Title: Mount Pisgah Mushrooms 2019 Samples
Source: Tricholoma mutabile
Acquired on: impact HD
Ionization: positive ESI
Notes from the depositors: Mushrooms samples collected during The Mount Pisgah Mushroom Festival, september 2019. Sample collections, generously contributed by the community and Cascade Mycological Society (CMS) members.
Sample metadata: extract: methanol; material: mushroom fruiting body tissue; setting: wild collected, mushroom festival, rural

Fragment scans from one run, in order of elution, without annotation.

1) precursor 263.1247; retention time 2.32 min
(70.0332,8.5) (103.0259,10.1) (110.0438,2.6) (116.0438,32.2) (120.0549,100.0) (121.0579,8.1)

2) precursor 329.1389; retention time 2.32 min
(86.0662,9.1) (103.0265,6.1) (110.0437,7.1) (116.0447,5.1) (120.0550,100.0) (121.0592,12.9) (129.0769,6.7) (136.0531,17.1) (147.0191,4.8) (165.0322,4.5)

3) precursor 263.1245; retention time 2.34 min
(70.0324,10.4) (84.0503,2.8) (103.0265,12.9) (116.0437,27.4) (120.0546,100.0) (121.0578,8.2)

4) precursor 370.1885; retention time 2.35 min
(110.0447,43.6) (116.0426,4.7) (129.0777,6.3) (156.0542,8.3) (306.1666,6.9) (309.1709,5.5) (324.1809,100.0) (325.1823,22.1) (326.1958,8.4) (370.1882,75.1)

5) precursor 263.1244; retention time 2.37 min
(70.0333,8.7) (91.0249,2.4) (93.0411,2.8) (103.0262,13.0) (116.0439,29.5) (120.0544,100.0) (121.0580,6.5)

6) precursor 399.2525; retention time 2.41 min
(70.0329,25.4) (86.0665,27.5) (129.0762,10.4) (136.0514,13.3) (137.0190,8.3) (169.1119,100.0) (170.1147,12.0) (183.1283,20.4) (197.1098,38.8) (203.1204,12.7)

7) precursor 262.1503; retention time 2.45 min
(95.0561,9.0) (116.0440,10.2) (120.0546,49.1) (121.0760,8.3) (135.0923,10.4) (145.0771,10.1) (180.1178,100.0) (181.1209,11.1) (198.1298,79.2) (199.1327,7.9)

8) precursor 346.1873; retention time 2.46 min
(72.0486,10.3) (86.0667,6.4) (127.0610,22.0) (128.0455,3.7) (129.0775,4.5) (142.0625,39.9) (169.0751,10.4) (170.0607,8.4) (187.0872,100.0) (188.0912,10.2)

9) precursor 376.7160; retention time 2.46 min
(84.0516,14.6) (86.0677,16.2) (110.0435,65.2) (116.0451,19.7) (120.0552,20.7) (129.0779,23.2) (156.0544,100.0) (286.1385,59.7) (357.2158,29.7) (376.7146,16.7)

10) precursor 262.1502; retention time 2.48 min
(93.0402,12.3) (103.0267,18.2) (116.0441,27.4) (120.0543,100.0) (121.0583,11.4) (135.0928,12.0) (155.0840,10.5) (180.1175,93.9) (181.1198,13.4) (198.1299,73.0)

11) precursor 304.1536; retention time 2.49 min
(72.0484,7.8) (130.0401,9.0) (132.0558,20.8) (144.0569,22.6) (146.0367,39.3) (159.0699,50.8) (170.0387,14.5) (188.0507,100.0) (189.0538,10.5) (205.0786,11.2)

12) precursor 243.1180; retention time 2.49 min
(84.0143,100.0) (86.0668,78.6) (97.0099,4.3) (129.0422,4.5) (132.0768,14.1) (180.1199,4.4) (187.0561,4.5) (197.1076,9.4) (215.0555,5.7) (228.0641,4.0)

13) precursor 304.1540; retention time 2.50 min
(72.0491,11.4) (130.0399,14.0) (132.0557,38.1) (144.0569,36.0) (146.0361,37.6) (159.0697,93.5) (160.0722,8.6) (170.0385,16.9) (188.0507,100.0) (189.0532,6.9)

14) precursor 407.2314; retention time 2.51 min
(86.0663,15.2) (164.0851,53.1) (196.1142,13.2) (210.0937,17.7) (212.1103,32.5) (230.1219,94.0) (231.1259,12.7) (323.1856,100.0) (353.1963,21.4) (371.2071,19.9)

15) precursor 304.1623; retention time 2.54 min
(154.0983,7.9) (158.0950,19.1) (180.1169,13.4) (198.1292,100.0) (199.1324,11.2) (226.1250,8.7) (241.0807,11.0) (244.1376,65.8) (258.1553,9.6) (285.1107,26.5)

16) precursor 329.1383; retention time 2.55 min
(70.0326,9.3) (91.0253,13.4) (119.0234,15.6) (120.0545,9.3) (136.0510,100.0) (137.0544,6.5) (169.1124,15.3) (265.1403,9.3) (283.1525,4.7) (327.1785,5.6)

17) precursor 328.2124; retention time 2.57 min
(70.0329,77.1) (86.0660,18.0) (112.0605,27.3) (116.0437,55.4) (120.0536,23.2) (158.0702,100.0) (169.1122,90.1) (175.0981,79.1) (215.1203,46.6) (272.1714,30.7)

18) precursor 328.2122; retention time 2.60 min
(70.0323,13.5) (72.0498,19.1) (86.0658,100.0) (120.0534,31.4) (129.0793,18.9) (136.0506,16.5) (159.0645,12.3) (169.1125,25.3) (185.1441,40.2) (217.1366,13.0)

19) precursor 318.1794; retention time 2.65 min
(70.0344,5.4) (82.0348,13.9) (84.0501,5.4) (86.0675,6.1) (110.0440,5.4) (120.0554,17.5) (128.0457,100.0) (129.0493,9.6) (129.0763,10.3) (136.0388,5.1)

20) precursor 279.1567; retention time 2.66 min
(69.0381,7.3) (84.0505,2.1) (86.0666,100.0) (87.0706,4.9) (103.0268,3.2) (120.0547,50.8) (121.0578,4.7) (135.0558,2.0) (166.0644,12.6)

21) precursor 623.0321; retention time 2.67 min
(393.9636,17.9) (413.9709,12.3) (415.9652,10.3) (455.9807,13.1) (475.9897,17.8) (477.9851,31.0) (540.0032,77.9) (541.0060,9.5) (558.0148,27.0) (623.0314,100.0)

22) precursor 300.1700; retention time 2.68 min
(70.0330,11.7) (82.0344,13.5) (84.0131,10.6) (86.0666,26.8) (110.0444,13.2) (120.0534,13.9) (128.0450,100.0) (130.0238,31.4) (132.0567,14.9) (143.0947,13.0)

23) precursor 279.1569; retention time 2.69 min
(69.0371,10.1) (84.0142,7.3) (84.0500,2.7) (86.0664,95.2) (87.0704,2.6) (103.0262,7.8) (120.0549,100.0) (121.0583,9.3) (166.0649,13.3) (231.0963,2.7)

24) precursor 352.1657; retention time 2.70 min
(147.0209,21.6) (161.0377,24.7) (164.0493,29.5) (173.0386,94.3) (175.0541,23.9) (253.1067,18.1) (288.1467,25.9) (289.1302,19.2) (306.1584,100.0) (352.1662,52.1)

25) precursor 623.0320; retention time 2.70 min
(393.9619,17.7) (413.9699,9.7) (415.9664,11.0) (455.9831,11.1) (475.9886,15.8) (477.9844,32.4) (540.0025,76.3) (541.0067,10.0) (558.0159,24.9) (623.0314,100.0)

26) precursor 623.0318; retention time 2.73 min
(331.9453,8.5) (393.9626,15.9) (413.9709,13.1) (415.9686,9.9) (455.9830,15.8) (475.9887,15.0) (477.9858,28.4) (540.0039,81.1) (558.0148,22.9) (623.0320,100.0)

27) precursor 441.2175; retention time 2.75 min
(86.0669,20.4) (164.0848,55.4) (196.1136,27.8) (212.1100,32.3) (230.1224,87.0) (244.0799,23.6) (357.1718,100.0) (358.1747,28.9) (387.1851,18.1) (405.1936,29.5)

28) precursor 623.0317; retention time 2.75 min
(331.9430,7.9) (393.9632,15.3) (413.9707,12.1) (415.9665,8.8) (455.9849,13.7) (475.9895,14.4) (477.9842,30.3) (540.0038,81.3) (558.0147,27.3) (623.0316,100.0)

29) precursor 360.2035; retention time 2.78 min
(86.0663,31.7) (120.0532,5.7) (132.0780,5.0) (141.0778,18.7) (155.0959,7.1) (156.0797,34.7) (166.0655,6.6) (183.0937,10.4) (201.1046,100.0) (202.1086,9.7)

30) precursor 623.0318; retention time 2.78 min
(331.9450,9.5) (393.9624,13.4) (413.9691,9.4) (415.9642,11.1) (455.9835,13.3) (475.9890,16.1) (477.9863,29.8) (540.0051,83.9) (558.0157,24.7) (623.0321,100.0)

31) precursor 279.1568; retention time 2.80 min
(81.0394,10.1) (86.0660,23.2) (103.0276,12.7) (120.0540,100.0) (121.0589,10.3) (129.0770,11.4) (147.0360,11.1) (155.0602,8.7) (199.0506,11.3) (215.0998,8.3)

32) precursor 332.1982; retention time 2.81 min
(82.0347,14.1) (86.0668,13.5) (110.0467,4.1) (120.0545,6.0) (128.0454,100.0) (129.0490,6.5) (129.0764,3.3) (172.1123,3.2) (173.1062,10.9) (219.1142,3.2)

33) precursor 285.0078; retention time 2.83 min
(65.0062,5.4) (92.0203,79.7) (93.0234,3.1) (108.0168,100.0) (109.0198,6.5) (110.0334,6.2) (129.9907,11.0) (155.9889,79.2) (156.9912,4.9) (266.1715,4.5)

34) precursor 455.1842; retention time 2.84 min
(86.0667,19.8) (116.0434,9.6) (136.0509,8.5) (171.0890,8.9) (183.1283,10.7) (201.1078,8.3) (215.1219,9.3) (239.0723,100.0) (240.0760,9.4) (306.1443,10.5)

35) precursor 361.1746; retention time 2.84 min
(86.0667,30.6) (110.0426,9.6) (141.0784,11.6) (143.0944,8.9) (156.0794,30.4) (183.0952,13.7) (184.0741,8.6) (201.1048,100.0) (359.1572,9.9) (361.1703,13.3)

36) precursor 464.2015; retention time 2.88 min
(75.9903,15.7) (130.0252,30.2) (139.0878,100.0) (140.0910,12.8) (145.0369,29.3) (162.0001,64.6) (177.0122,19.6) (179.0283,67.2) (233.0425,22.8) (308.0800,15.6)

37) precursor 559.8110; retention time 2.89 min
(70.0322,15.8) (86.0666,18.3) (116.0427,22.2) (183.1289,100.0) (211.1258,94.8) (324.2199,20.6) (372.6971,20.1) (421.1785,30.6) (429.2350,16.6) (534.2623,30.6)

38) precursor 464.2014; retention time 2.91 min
(75.9902,15.6) (115.9904,10.9) (130.0255,17.9) (139.0880,100.0) (140.0910,10.9) (143.9878,15.4) (161.9999,70.4) (179.0280,76.7) (233.0427,29.9) (308.0789,23.0)

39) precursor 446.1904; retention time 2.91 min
(75.9898,23.5) (86.0663,19.5) (115.9890,16.2) (130.0246,33.0) (139.0874,100.0) (143.9879,24.9) (162.0001,75.4) (179.0273,64.6) (233.0446,32.7) (240.1793,27.8)

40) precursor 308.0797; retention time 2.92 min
(75.9888,10.5) (84.0146,14.3) (109.0019,26.8) (115.9889,15.0) (120.0549,100.0) (130.0264,10.5) (142.0081,13.6) (146.0349,14.4) (161.9995,13.9) (228.0855,64.6)

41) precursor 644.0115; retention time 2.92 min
(86.0656,26.1) (169.1124,96.8) (197.1101,100.0) (203.1224,23.5) (215.1239,19.6) (243.1181,40.3) (310.1997,29.9) (399.2561,32.8) (400.1843,18.8) (644.0129,22.5)

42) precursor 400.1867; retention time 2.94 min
(86.0666,34.5) (116.0440,12.2) (143.0942,14.7) (171.0935,16.3) (185.1443,11.4) (224.1128,12.0) (226.0495,10.3) (240.1800,24.0) (288.1308,33.3) (400.1848,100.0)

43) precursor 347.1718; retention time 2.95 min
(86.0672,18.6) (120.0539,8.6) (136.0378,8.5) (139.0602,10.0) (240.1796,100.0) (241.1840,23.9) (286.1885,63.6) (287.1946,12.3) (300.2053,33.3) (301.2081,7.8)

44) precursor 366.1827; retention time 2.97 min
(157.0417,33.0) (178.0649,15.3) (187.0556,22.9) (189.0705,17.4) (235.0956,15.5) (302.1614,27.6) (303.1455,14.4) (320.1751,100.0) (321.1789,16.8) (366.1826,34.5)

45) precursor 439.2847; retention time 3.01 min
(70.0329,10.7) (86.0665,10.1) (116.0441,19.9) (183.1297,100.0) (184.1333,14.9) (185.1454,12.1) (211.1263,90.1) (212.1285,14.8) (229.1379,11.6) (324.2155,9.4)

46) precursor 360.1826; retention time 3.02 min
(158.0623,6.0) (159.0694,4.9) (171.0703,6.5) (241.1552,11.3) (269.1510,62.6) (270.1532,10.4) (287.1624,100.0) (288.1658,14.6) (314.1757,8.6) (343.1558,4.9)

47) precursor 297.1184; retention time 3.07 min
(70.0327,28.9) (107.0581,7.1) (109.0767,5.0) (144.0567,7.3) (179.0967,5.4) (224.1476,24.3) (266.1716,100.0) (267.1745,17.6) (295.0719,4.3) (297.1172,48.6)

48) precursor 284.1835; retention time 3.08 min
(82.0361,8.6) (130.0400,29.2) (206.1362,16.2) (224.1474,100.0) (225.0072,9.1) (225.1506,15.6) (227.0410,12.4) (243.0117,8.6) (245.0551,14.6) (284.1804,14.7)

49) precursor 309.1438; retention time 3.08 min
(110.0075,8.1) (135.9894,14.2) (153.0180,100.0) (154.0020,9.7) (194.0632,3.6) (209.0301,3.8) (227.0428,6.9) (245.0536,8.8) (263.0642,5.0) (309.1456,14.4)

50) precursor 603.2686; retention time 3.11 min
(227.0424,23.5) (245.0541,39.1) (246.0577,3.9) (263.0658,50.8) (264.0698,5.2) (281.0772,2.5) (415.1570,100.0) (416.1605,20.8) (417.1614,3.4) (433.1680,3.8)

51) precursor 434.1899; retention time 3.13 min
(127.0855,16.1) (130.0252,6.1) (159.0616,100.0) (160.0647,12.0) (162.0012,15.7) (179.0286,19.8) (202.1078,19.2) (233.0419,7.9) (287.1288,20.0) (359.1525,7.1)

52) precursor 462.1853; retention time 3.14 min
(109.0741,7.7) (120.0544,8.8) (130.0242,25.5) (131.0193,10.7) (161.9998,27.4) (177.0123,100.0) (179.0270,15.8) (230.1053,19.6) (231.0259,12.5) (387.1482,8.1)

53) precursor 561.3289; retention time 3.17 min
(213.0621,30.9) (214.0661,3.2) (231.0740,49.8) (232.0779,5.3) (249.0859,66.6) (250.0895,6.8) (387.1974,100.0) (388.2008,22.2) (389.2016,3.5)

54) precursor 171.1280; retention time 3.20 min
(72.0127,100.0) (83.0549,23.9) (89.0430,12.5) (90.9440,6.9) (95.0236,4.9) (96.0373,5.2) (98.9734,5.1) (128.0399,5.2) (149.9896,6.0) (171.1285,11.2)

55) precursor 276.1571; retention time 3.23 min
(68.0177,8.1) (94.0360,15.8) (95.0313,100.0) (96.0344,4.6) (138.1033,31.5) (150.1041,56.1) (162.0810,10.3) (188.1240,8.3) (232.1637,53.5) (233.1680,7.9)

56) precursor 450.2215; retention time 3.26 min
(83.0556,4.8) (115.9899,25.9) (143.9878,25.1) (161.9999,100.0) (163.0030,7.1) (163.9966,4.6) (201.1121,31.6) (202.1156,5.1) (304.1458,10.7) (375.1865,10.4)

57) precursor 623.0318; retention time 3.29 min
(393.9636,13.5) (413.9698,10.4) (415.9650,11.1) (455.9825,16.4) (475.9883,16.3) (477.9846,33.2) (540.0040,82.0) (541.0058,9.4) (558.0127,23.9) (623.0319,100.0)

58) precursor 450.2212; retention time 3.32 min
(69.0366,9.0) (115.9890,26.1) (136.0374,9.2) (143.9882,22.4) (161.9995,100.0) (163.0015,8.2) (201.1121,36.7) (256.1760,10.4) (304.1449,9.6) (375.1833,6.6)

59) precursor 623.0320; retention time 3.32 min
(331.9430,7.9) (393.9632,15.5) (413.9725,8.9) (415.9652,10.5) (455.9812,17.0) (475.9891,15.6) (477.9848,32.4) (540.0037,79.2) (558.0156,24.8) (623.0327,100.0)

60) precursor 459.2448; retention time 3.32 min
(139.0610,4.2) (240.1812,9.0) (267.1192,8.1) (300.2037,8.7) (316.0940,10.7) (317.1028,100.0) (318.1056,15.6) (319.1023,5.3) (399.2793,3.9) (459.2475,6.2)
